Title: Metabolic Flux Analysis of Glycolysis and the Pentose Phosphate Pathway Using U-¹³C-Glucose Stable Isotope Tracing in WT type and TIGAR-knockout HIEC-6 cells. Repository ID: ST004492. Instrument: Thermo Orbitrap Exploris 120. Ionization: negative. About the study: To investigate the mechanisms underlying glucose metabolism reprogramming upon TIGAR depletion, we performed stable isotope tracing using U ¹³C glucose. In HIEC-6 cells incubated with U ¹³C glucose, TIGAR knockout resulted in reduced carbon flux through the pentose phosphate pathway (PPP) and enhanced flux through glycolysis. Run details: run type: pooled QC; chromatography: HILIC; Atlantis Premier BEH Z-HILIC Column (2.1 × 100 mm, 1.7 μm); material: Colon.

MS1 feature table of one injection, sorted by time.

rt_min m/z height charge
2.19 516.9936 2.3e4 -
2.19 855.1144 2.2e4 1
2.19 774.1056 4.3e4 1
2.19 404.0636 4.0e4 1
2.19 668.0537 2.7e4 -
2.19 680.9995 2.6e4 -
2.19 787.0567 2.5e4 1
2.19 868.0639 2.3e4 1
2.19 669.0502 2.1e4 1
2.20 587.0418 6.0e4 1
2.20 586.0462 4.9e4 -
2.20 504.0428 4.8e4 -
2.20 505.0380 4.4e4 -
2.20 486.0665 2.2e4 1
2.20 602.0184 2.2e4 -
2.20 506.0336 2.2e4 -
2.21 481.9821 3.1e4 -
2.23 575.1134 3.8e4 -
2.23 658.1151 3.2e4 -
2.23 553.0571 2.9e4 -
2.23 657.1168 2.4e4 -
2.24 494.1080 5.1e4 1
2.24 576.1118 4.5e4 1
2.24 493.1099 3.1e4 -
2.24 481.1543 3.0e4 -
2.24 728.1893 2.3e4 -
2.24 475.1370 2.1e4 -
2.24 411.1069 6.7e4 -
2.24 647.1850 4.8e4 1
2.24 517.1627 4.0e4 1
2.24 729.1862 3.3e4 -
2.24 393.1342 2.7e4 -
2.24 516.1645 2.6e4 -
2.24 800.2600 2.6e4 -
2.25 565.1818 8.8e4 1
2.25 564.1835 5.8e4 -
2.25 646.1864 4.5e4 -
2.25 552.2274 2.8e4 -
2.25 730.2156 2.7e4 -
2.25 635.2573 2.4e4 -
2.26 482.1802 1.2e5 -
2.26 529.1729 6.2e4 -
2.26 718.2581 5.0e4 1
2.26 717.2602 3.5e4 -
2.26 399.2173 3.5e4 -
2.26 884.2901 3.2e4 1
2.26 966.2921 2.8e4 1
2.26 470.2242 2.7e4 -
2.26 687.1324 2.2e4 -
2.27 518.2431 1.1e5 1
2.27 504.2631 1.1e5 1
2.27 436.2402 1.1e5 1
2.27 765.2787 9.0e4 -
2.27 769.3017 8.6e4 1
2.27 430.2231 7.6e4 -
2.27 767.3051 7.5e4 -
2.27 837.3508 6.5e4 1
2.27 414.2456 5.6e4 -
2.27 496.2487 5.6e4 1
2.27 1002.3826 5.4e4 -
2.27 594.2291 5.3e4 1
2.27 415.0796 5.2e4 -
2.27 701.2485 4.8e4 1
2.27 546.1729 4.6e4 -
2.27 547.1715 4.4e4 -
2.27 919.3515 4.0e4 -
2.27 607.1837 3.8e4 1
2.27 506.1545 3.7e4 -
2.27 864.2543 3.7e4 -
2.27 731.2129 3.7e4 1
2.27 948.2816 3.6e4 1
2.27 913.3363 3.6e4 1
2.27 636.2560 3.5e4 1
2.27 930.3165 3.5e4 -
2.27 534.2176 3.4e4 -
2.27 847.2795 3.3e4 -
2.27 678.2575 3.3e4 1
2.27 674.1828 3.2e4 1
2.27 671.3193 3.2e4 -
2.27 397.2263 3.1e4 -
2.27 682.2495 3.0e4 -
2.27 853.3246 2.9e4 1
2.27 747.3061 2.9e4 -
2.27 1030.2851 2.8e4 -
2.27 589.3164 2.7e4 -
2.27 689.1876 2.7e4 -
2.27 555.0808 2.4e4 -
2.27 458.0167 2.4e4 -
2.27 507.1784 2.2e4 -
2.28 849.3091 1.3e5 -
2.28 766.2740 1.3e5 1
2.28 601.2734 1.3e5 -
2.28 779.2314 1.1e5 1
2.28 768.3038 1.1e5 -
2.28 932.3075 1.0e5 1
2.28 441.1528 9.5e4 1
2.28 512.2260 8.7e4 1
2.28 600.2465 7.5e4 1
2.28 1003.3812 7.2e4 1
2.28 782.2520 6.8e4 1
2.28 629.1749 6.7e4 -
2.28 695.2340 6.1e4 -
2.28 700.2518 5.7e4 -
2.28 921.3795 5.2e4 1
2.28 425.1753 5.1e4 1
2.28 589.1561 5.1e4 -
2.28 588.1580 5.0e4 -
2.28 470.1780 4.9e4 -
2.28 699.2501 4.9e4 -
2.28 836.3519 4.8e4 -
2.28 920.3790 4.8e4 -
2.28 626.1554 4.4e4 1
2.28 710.1799 3.9e4 -
2.28 755.1868 3.9e4 1
2.28 673.1841 3.7e4 -
2.28 755.3485 3.7e4 1
2.28 452.1880 3.5e4 -
2.28 618.2463 3.2e4 -
2.28 908.2651 3.1e4 1
2.28 548.1706 3.1e4 1
2.28 973.3267 2.9e4 1
2.28 935.3321 2.8e4 1
2.28 918.3551 2.8e4 -
2.28 665.3018 2.8e4 -
2.28 616.2223 2.8e4 -
2.28 485.2811 2.7e4 -
2.28 1019.3567 2.7e4 -
2.28 831.3341 2.7e4 1
2.28 907.2658 2.7e4 -
2.28 578.2517 2.6e4 1
2.28 617.2476 2.6e4 -
2.28 508.1520 2.5e4 -
2.28 672.1881 2.5e4 -
2.28 1016.3293 2.4e4 1
2.28 619.2433 2.4e4 -
2.28 754.3488 2.4e4 -
2.28 1012.3133 2.4e4 -
2.28 992.2906 2.3e4 1
2.28 1018.3526 2.2e4 -
2.28 777.2377 2.2e4 -
2.28 447.1697 1.0e5 1
2.28 778.2358 8.4e4 -
2.28 931.3112 8.3e4 -
2.28 630.1734 5.0e4 1
2.28 760.2603 4.2e4 1
2.28 1013.3123 4.2e4 1
2.28 781.2531 4.2e4 -
2.28 507.1529 4.0e4 -
2.28 671.1579 3.7e4 1
2.28 590.1574 3.6e4 1
2.28 754.1908 3.0e4 -
2.28 848.3106 3.0e4 -
2.28 615.1757 3.0e4 -
2.28 423.1248 2.9e4 -
2.28 866.2781 2.8e4 1
2.28 436.0352 2.7e4 -
2.28 947.2802 2.7e4 -
2.28 759.2627 2.6e4 -
2.28 579.2798 2.6e4 -
2.28 436.0792 2.5e4 -
2.28 545.1464 2.3e4 -
2.28 742.2297 2.3e4 -
2.28 990.4272 2.3e4 1
2.28 741.2341 2.3e4 -
2.28 863.2531 2.2e4 -
2.28 912.3378 2.1e4 -
2.29 459.1255 1.0e5 -
2.29 695.2014 9.6e4 1
2.29 694.2054 7.6e4 -
2.29 628.1774 5.9e4 -
2.29 711.1784 5.8e4 1
2.29 399.1045 5.6e4 1
2.29 848.2780 4.1e4 -
2.29 523.1554 4.0e4 1
2.29 463.0983 3.8e4 -
2.29 837.1891 3.2e4 1
2.29 625.1589 3.1e4 -
2.29 670.1611 2.9e4 -
2.29 676.2327 2.7e4 -
2.29 518.0828 2.7e4 -
2.29 877.2080 2.4e4 1
2.29 842.2648 2.2e4 1
2.29 1031.2850 2.1e4 -
2.30 861.2347 6.2e4 1
2.30 860.2377 6.1e4 -
2.30 942.2414 3.3e4 -
2.30 708.1577 2.9e4 -
2.30 793.1798 2.6e4 -
2.30 536.1098 2.4e4 -
2.30 554.0830 2.3e4 -
2.30 959.2113 2.3e4 1
2.30 605.1585 2.3e4 -
2.30 709.1577 2.2e4 -
2.30 707.1630 2.2e4 -
2.31 542.1270 1.2e5 1
2.31 541.1285 9.8e4 -
2.31 624.1306 7.3e4 1
2.31 777.2042 3.5e4 -
2.31 943.2375 3.2e4 1
2.31 557.1028 2.8e4 -
